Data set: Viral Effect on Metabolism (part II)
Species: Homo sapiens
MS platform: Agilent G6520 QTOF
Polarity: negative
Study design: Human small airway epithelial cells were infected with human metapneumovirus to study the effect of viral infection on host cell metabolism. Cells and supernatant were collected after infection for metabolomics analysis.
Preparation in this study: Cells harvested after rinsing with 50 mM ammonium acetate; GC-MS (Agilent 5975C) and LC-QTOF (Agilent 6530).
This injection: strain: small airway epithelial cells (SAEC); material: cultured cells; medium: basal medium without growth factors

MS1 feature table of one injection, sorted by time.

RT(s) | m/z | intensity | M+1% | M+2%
1720 | 420.253 | 1.4e3 | - | -
1720 | 294.983 | 1.2e3 | - | -
1721 | 268.156 | 1.5e3 | - | -
1724 | 321.209 | 1.5e3 | - | -
1724 | 254.074 | 1.3e3 | - | -
1724 | 194.987 | 1.2e3 | - | -
1725 | 210.921 | 1.4e3 | - | -
1726 | 194.058 | 1.6e3 | - | -
1726 | 287.102 | 1.3e3 | - | -
1727 | 277.058 | 1.8e3 | - | -
1727 | 423.095 | 1.4e3 | - | -
1727 | 430.249 | 1.4e3 | - | -
1728 | 445.276 | 1.2e3 | - | -
1729 | 419.249 | 1.2e3 | - | -
1729 | 625.394 | 1.1e3 | - | -
1729 | 756.451 | 1.1e3 | - | -
1730 | 350.108 | 1.3e3 | - | -
1730 | 194.983 | 1.2e3 | - | -
1731 | 234.050 | 1.2e3 | - | -
1732 | 286.913 | 1.3e3 | - | -
1733 | 443.091 | 1.6e3 | - | -
1733 | 326.023 | 1.1e3 | - | -
1734 | 263.041 | 2.3e3 | - | -
1735 | 445.269 | 1.1e3 | - | -
1736 | 194.059 | 1.9e3 | - | -
1736 | 215.037 | 1.5e3 | - | -
1736 | 294.181 | 1.4e3 | - | -
1737 | 463.293 | 2.0e3 | - | -
1737 | 565.324 | 1.4e3 | - | -
1737 | 445.277 | 1.3e3 | - | -
1738 | 462.281 | 1.6e3 | - | -
1738 | 287.103 | 1.4e3 | - | -
1738 | 367.074 | 1.1e3 | - | -
1738 | 590.346 | 1.1e3 | - | -
1739 | 194.940 | 1.7e3 | - | -
1740 | 756.458 | 1.3e3 | - | -
1740 | 419.243 | 1.3e3 | - | -
1740 | 235.110 | 1.2e3 | - | -
1741 | 307.014 | 2.1e3 | - | -
1741 | 221.033 | 2.0e3 | - | -
1741 | 565.331 | 1.4e3 | - | -
1743 | 301.069 | 1.1e3 | - | -
1744 | 234.052 | 1.2e3 | - | -
1745 | 365.239 | 2.0e3 | - | -
1745 | 208.936 | 1.6e3 | - | -
1745 | 311.170 | 1.6e3 | - | -
1745 | 441.108 | 1.2e3 | - | -
1745 | 590.350 | 1.2e3 | - | -
1746 | 263.101 | 1.9e3 | - | -
1747 | 420.245 | 1.5e3 | - | -
1747 | 443.088 | 1.5e3 | - | -
1747 | 234.924 | 1.2e3 | - | -
1748 | 178.985 | 1.5e3 | - | -
1750 | 337.232 | 1.7e3 | - | -
1751 | 344.999 | 2.4e3 | - | -
1751 | 210.920 | 1.4e3 | - | -
1752 | 383.120 | 2.2e3 | - | -
1752 | 267.146 | 1.5e3 | - | -
1752 | 277.059 | 1.5e3 | - | -
1752 | 446.273 | 1.4e3 | - | -
1753 | 377.190 | 1.5e3 | - | -
1754 | 463.290 | 1.8e3 | - | -
1754 | 417.266 | 1.6e3 | - | -
1754 | 419.251 | 1.4e3 | - | -
1754 | 366.054 | 1.4e3 | - | -
1754 | 460.300 | 1.3e3 | - | -
1755 | 408.279 | 1.5e3 | - | -
1755 | 388.134 | 1.5e3 | - | -
1756 | 566.313 | 1.2e3 | - | -
1757 | 248.053 | 1.7e3 | - | -
1757 | 213.186 | 1.4e3 | - | -
1757 | 444.258 | 1.2e3 | - | -
1758 | 339.190 | 1.2e3 | - | -
1758 | 455.118 | 1.2e3 | - | -
1759 | 194.986 | 1.4e3 | - | -
1759 | 233.926 | 1.2e3 | - | -
1759 | 234.053 | 1.2e3 | - | -
1760 | 119.137 | 1.9e3 | - | -
1760 | 307.017 | 1.9e3 | - | -
1760 | 137.027 | 1.8e3 | - | -
1760 | 391.239 | 1.7e3 | - | -
1761 | 311.170 | 2.4e3 | - | -
1761 | 195.037 | 2.3e3 | - | -
1761 | 261.058 | 2.3e3 | - | -
1761 | 347.012 | 1.9e3 | - | -
1761 | 489.301 | 1.8e3 | - | -
1761 | 881.025 | 1.7e3 | - | -
1761 | 269.245 | 1.7e3 | - | -
1761 | 969.003 | 1.7e3 | - | -
1761 | 882.997 | 1.6e3 | - | -
1761 | 297.151 | 1.5e3 | - | -
1761 | 339.200 | 1.3e3 | - | -
1761 | 183.009 | 1.2e3 | - | -
1761 | 635.361 | 1.1e3 | 57 | -
1762 | 263.104 | 2.3e3 | - | -
1762 | 235.045 | 2.0e3 | - | -
1762 | 287.100 | 1.6e3 | - | -
1762 | 254.073 | 1.5e3 | - | -
1764 | 446.277 | 1.6e3 | - | -
1764 | 625.389 | 1.2e3 | - | -
1766 | 210.920 | 1.3e3 | - | -
1768 | 417.269 | 1.6e3 | - | -
1768 | 365.236 | 1.4e3 | - | -
1768 | 443.090 | 1.4e3 | - | -
1768 | 309.007 | 1.2e3 | - | -
1769 | 248.049 | 1.8e3 | - | -
1769 | 462.273 | 1.3e3 | - | -
1770 | 564.341 | 1.5e3 | - | -
1771 | 474.278 | 1.5e3 | - | -
1771 | 460.305 | 1.3e3 | - | -
1772 | 352.091 | 2.0e3 | - | -
1772 | 321.207 | 1.5e3 | - | -
1772 | 269.249 | 1.4e3 | - | -
1773 | 336.899 | 1.3e3 | - | -
1773 | 350.111 | 1.1e3 | - | -
1774 | 267.144 | 1.6e3 | - | -
1774 | 289.119 | 1.3e3 | - | -
1774 | 250.031 | 1.2e3 | - | -
1774 | 183.010 | 1.1e3 | - | -
1775 | 460.296 | 1.4e3 | - | -
1775 | 347.087 | 1.4e3 | - | -
1776 | 344.996 | 2.3e3 | - | -
1776 | 178.046 | 1.4e3 | - | -
1776 | 487.288 | 1.2e3 | - | -
1777 | 475.296 | 1.9e3 | - | -
1777 | 287.100 | 1.6e3 | - | -
1777 | 297.030 | 1.1e3 | - | -
1778 | 307.012 | 2.1e3 | - | -
1778 | 156.952 | 1.6e3 | - | -
1778 | 132.014 | 1.6e3 | - | -
1778 | 462.277 | 1.4e3 | - | -
1779 | 261.060 | 1.9e3 | - | -
1779 | 195.037 | 1.8e3 | - | -
1779 | 446.273 | 1.7e3 | - | -
1779 | 286.911 | 1.5e3 | - | -
1780 | 476.313 | 1.4e3 | - | -
1780 | 310.902 | 1.3e3 | - | -
1780 | 420.252 | 1.1e3 | - | -
1782 | 444.972 | 1.9e3 | - | -
1782 | 365.246 | 1.6e3 | - | -
1782 | 441.110 | 1.2e3 | - | -
1783 | 263.103 | 2.1e3 | - | -
1783 | 221.032 | 1.8e3 | - | -
1784 | 463.286 | 1.6e3 | - | -
1784 | 443.087 | 1.2e3 | - | -
1784 | 294.984 | 1.1e3 | - | -
1785 | 321.208 | 1.7e3 | - | -
1785 | 326.024 | 1.2e3 | - | -
1785 | 309.084 | 1.2e3 | - | -
1786 | 334.144 | 2.1e3 | - | -
1786 | 254.076 | 1.5e3 | - | -
1787 | 474.286 | 1.3e3 | - | -
1788 | 255.024 | 1.8e3 | - | -
1788 | 234.049 | 1.5e3 | - | -
1788 | 194.983 | 1.1e3 | - | -
1789 | 258.922 | 1.7e3 | - | -
1789 | 420.241 | 1.2e3 | - | -
1790 | 565.327 | 1.3e3 | - | -
1790 | 297.155 | 1.2e3 | - | -
1791 | 277.055 | 1.3e3 | - | -
1791 | 487.289 | 1.2e3 | - | -
1791 | 183.006 | 1.1e3 | - | -
1793 | 404.232 | 1.5e3 | - | -
1793 | 430.246 | 1.3e3 | - | -
1793 | 460.292 | 1.2e3 | - | -
1794 | 194.939 | 1.8e3 | - | -
1794 | 489.292 | 1.4e3 | - | -
1795 | 391.234 | 1.5e3 | - | -
1795 | 415.260 | 1.1e3 | - | -
1796 | 289.120 | 1.5e3 | - | -
1797 | 261.129 | 1.7e3 | - | -
1797 | 178.986 | 1.4e3 | - | -
1798 | 443.090 | 1.4e3 | - | -
1799 | 463.292 | 1.6e3 | - | -
1799 | 489.302 | 1.4e3 | - | -
1800 | 307.012 | 2.0e3 | - | -
1802 | 344.999 | 2.4e3 | - | -
1802 | 304.172 | 1.5e3 | - | -
1802 | 244.985 | 1.1e3 | - | -
1803 | 365.243 | 1.6e3 | - | -
1805 | 463.288 | 1.6e3 | - | -
1806 | 417.265 | 1.7e3 | - | -
1806 | 435.276 | 1.6e3 | - | -
1806 | 470.248 | 1.1e3 | - | -
1807 | 263.100 | 2.0e3 | - | -
1808 | 388.137 | 1.4e3 | - | -
1808 | 315.251 | 1.3e3 | - | -
1808 | 297.154 | 1.2e3 | - | -
1810 | 391.238 | 1.6e3 | - | -
1810 | 446.276 | 1.4e3 | - | -
1811 | 377.186 | 1.3e3 | - | -
1811 | 441.105 | 1.2e3 | - | -
1812 | 455.122 | 1.2e3 | - | -
1813 | 443.086 | 1.4e3 | - | -
1813 | 377.192 | 1.1e3 | - | -
1814 | 388.133 | 1.6e3 | - | -
1814 | 365.242 | 1.3e3 | - | -
1815 | 269.247 | 1.8e3 | - | -
1815 | 489.295 | 1.3e3 | - | -
1815 | 356.995 | 1.3e3 | - | -
